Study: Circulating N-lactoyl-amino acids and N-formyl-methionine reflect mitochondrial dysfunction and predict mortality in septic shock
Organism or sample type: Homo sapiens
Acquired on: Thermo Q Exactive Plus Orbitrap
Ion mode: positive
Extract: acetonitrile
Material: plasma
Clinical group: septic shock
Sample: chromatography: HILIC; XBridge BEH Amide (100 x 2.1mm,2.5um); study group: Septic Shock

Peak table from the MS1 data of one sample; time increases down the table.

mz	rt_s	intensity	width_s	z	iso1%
285.144	225	2.1e5	12	-	-
457.156	225	1.8e5	5	-	-
187.071	225	1.8e5	9	-	-
81.033	225	1.7e5	13	-	-
229.104	225	1.5e5	5	-	-
174.112	225	1.4e5	8	-	-
139.075	225	1.3e5	11	-	-
209.103	225	1.3e5	12	-	-
181.043	225	1.0e5	7	-	-
346.186	225	1.0e5	7	-	-
88.039	225	6.5e4	6	-	-
164.071	225	6.4e4	7	-	-
102.066	227	1.1e6	7	-	-
131.058	227	6.3e5	7	-	-
230.102	227	5.2e5	7	-	-
139.050	227	4.8e5	7	-	-
357.074	227	4.7e5	6	-	-
268.075	227	3.9e5	8	-	-
394.172	227	3.6e5	7	-	-
293.138	227	3.4e5	7	-	-
244.065	227	2.8e5	7	-	-
229.154	227	2.6e5	6	-	-
81.070	227	2.5e5	18	-	-
473.094	227	2.5e5	9	-	-
171.138	227	2.4e5	7	-	-
252.125	227	2.3e5	5	-	-
194.154	227	2.1e5	5	-	-
265.143	227	2.0e5	11	-	-
237.148	227	1.7e5	7	-	-
122.024	227	1.6e5	7	-	-
372.187	227	1.6e5	5	-	-
272.070	227	1.5e5	8	-	-
219.138	227	1.4e5	7	-	-
350.084	227	1.4e5	6	-	-
268.118	227	1.3e5	5	-	-
144.982	227	1.2e5	39	-	-
165.127	227	1.1e5	6	-	-
185.081	227	9.5e4	9	-	-
170.056	227	9.2e4	6	-	-
122.096	227	9.1e4	14	-	-
